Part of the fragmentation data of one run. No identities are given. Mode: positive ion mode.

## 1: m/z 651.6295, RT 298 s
strong (>30%): 89.0569 133.0833 177.1098
medium (5-30%): 80.0529 87.0421 90.0609 99.0419 102.0638 111.0425 113.0579 122.0617 124.0777 129.0516 137.0605 144.0763 155.0653 155.0959 166.0870 175.0926 178.1134 188.0992 199.0889 199.1254 219.1161 221.1353 265.1590 287.1429 437.2232
weak (<5%): 73.0263 117.0882 210.1114 613.3268

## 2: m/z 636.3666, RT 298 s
strong (>30%): 89.0576 133.0832 177.1089
medium (5-30%): 73.0265 80.0521 87.0418 102.0656 111.0428 124.0784 131.0687 144.0773 146.0921 155.0678 155.0981 159.0974 166.0841 175.0929 199.1191 210.1127 221.1346 229.1352 503.2949

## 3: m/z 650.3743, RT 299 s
strong (>30%): 89.0586 133.0841 177.1089
medium (5-30%): 73.0277 87.0422 99.0432 102.0659 103.0375 117.0886 124.0781 129.0865 131.0680 134.0879 137.0576 144.0736 146.0946 155.0683 155.0967 157.0857 166.0868 168.1037 175.0929 199.0922 219.1210 221.1319
weak (<5%): 111.0429 120.0773 178.1131 188.0966 265.1619 287.1417 305.1479 419.2174

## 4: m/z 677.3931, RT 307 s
strong (>30%): 89.0578 133.0835 177.1096
medium (5-30%): 73.0276 80.0527 87.0426 90.0600 95.0474 99.0411 102.0650 107.0680 113.0585 117.0885 124.0784 131.0692 137.0564 146.0915 155.0692 155.0974 166.0881 175.0947 199.1232 221.1345 243.1147 657.3484
weak (<5%): 83.0472 91.0437 103.0687 111.0409 111.0706 134.0877 139.0705 160.0405 178.1114 239.1445 393.1975

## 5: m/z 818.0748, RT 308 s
strong (>30%): 89.0580 133.0834 177.1088
medium (5-30%): 87.0420 102.0642 113.0577 124.0783 131.0679 137.0571 146.0918 155.0693 155.0970 175.0930 199.1269 221.1333
weak (<5%): 73.0268 84.0806 88.0467 99.0435 111.0408 129.1015 134.0860 157.0830 166.0855 168.1046 178.1134 179.0968 201.1090 219.1173 239.1453 243.1163 265.1578 269.1301 283.1703 309.1833 701.3795

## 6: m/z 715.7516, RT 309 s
strong (>30%): 89.0581 133.0834 177.1088
medium (5-30%): 73.0266 80.0530 87.0422 102.0652 113.0570 124.0786 131.0660 134.0868 137.0568 144.0735 146.0921 155.0967 175.0930 221.1341 701.3765
weak (<5%): 90.0618 91.0454 111.0417 117.0870 119.0473 135.0717 147.0371 155.0687 159.0996 166.0881 178.1123 188.1015 199.1227 219.1208 287.1406 569.3013 613.3249 657.3550

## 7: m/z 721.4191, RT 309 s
strong (>30%): 89.0575 133.0835 177.1086
medium (5-30%): 73.0267 80.0531 87.0421 102.0657 113.0567 124.0793 131.0676 134.0867 144.0753 146.0922 155.0668 155.0968 166.0869 175.0940 221.1345 657.3514 701.3828
weak (<5%): 90.0610 91.0454 95.0449 111.0429 117.0880 137.0574 157.0818 159.0979 178.1120 188.0982 199.1241 265.1586 309.1855 393.1974 569.3016 613.3223

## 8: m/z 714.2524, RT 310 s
strong (>30%): 89.0581 133.0836 177.1088
medium (5-30%): 73.0266 80.0530 87.0424 91.0449 102.0659 113.0577 124.0787 131.0673 134.0856 137.0571 144.0735 146.0904 155.0671 155.0976 175.0939 221.1353 265.1582
weak (<5%): 90.0608 111.0401 111.0714 117.0869 166.0881 178.1124 182.0551 188.1030 243.1168 283.1707 353.2140 375.1899 481.2493 569.3011 657.3528 701.3783

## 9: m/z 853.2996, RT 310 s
strong (>30%): 89.0578 133.0836 177.1092
medium (5-30%): 87.0423 91.0463 102.0657 113.0568 117.0877 124.0792 131.0680 134.0869 144.0745 155.0965 175.0932 178.1130 199.1240 221.1340 229.1425 265.1593 807.9799
weak (<5%): 73.0268 73.0625 80.0518 86.0941 111.0410 135.0735 136.0735 137.0567 146.0907 188.0987 243.1454 273.1633 283.1725 309.1860 353.2093 371.2117

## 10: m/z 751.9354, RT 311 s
strong (>30%): 89.0580 133.0836 177.1090
medium (5-30%): 73.0275 87.0422 102.0654 113.0581 117.0890 124.0786 131.0691 134.0867 144.0756 146.0911 155.0966 166.0870 175.0930 221.1351
weak (<5%): 80.0528 91.0454 111.0425 135.0698 137.0567 155.0677 157.0812 178.1144 188.1025 199.1235 219.1171 239.1459 243.1152 265.1599 569.3000 613.3290 657.3513 701.3817 745.3970

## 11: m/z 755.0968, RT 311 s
strong (>30%): 89.0579 133.0835 177.1093
medium (5-30%): 87.0427 102.0657 113.0574 124.0784 131.0682 134.0869 137.0581 144.0740 146.0921 155.0962 166.0881 175.0921 221.1345
weak (<5%): 73.0269 80.0533 90.0615 91.0455 95.0473 111.0414 117.0885 135.0712 155.0684 157.0824 188.1006 199.1246 239.1462 265.1583 309.1847 353.2086 613.3170 657.3506 701.3744 745.4061

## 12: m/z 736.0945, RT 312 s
strong (>30%): 89.0577 133.0836 177.1086
medium (5-30%): 73.0256 80.0533 87.0426 91.0443 102.0665 113.0578 124.0786 131.0685 134.0881 144.0758 146.0931 155.0689 155.0966 166.0878 175.0919 178.1144 221.1336
weak (<5%): 58.0405 90.0608 95.0462 99.0431 111.0409 117.0885 135.0731 137.0578 201.1071 243.1204 283.1648 287.1475 437.2273 569.2997 613.3237 657.3589

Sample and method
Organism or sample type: Leptospira
Instrument: maXis
Preparation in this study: Leptospira cultures in EMJH or MM extracted from different culture volumes; C18 reversed-phase UHPLC, Bruker maXis Impact, positive-mode LC-MS/MS.
Sample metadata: extract: 20 mL culture volume extracted; medium: minimal medium (MM); method: C18 RP-UHPLC, maXis Impact, positive mode
MassIVE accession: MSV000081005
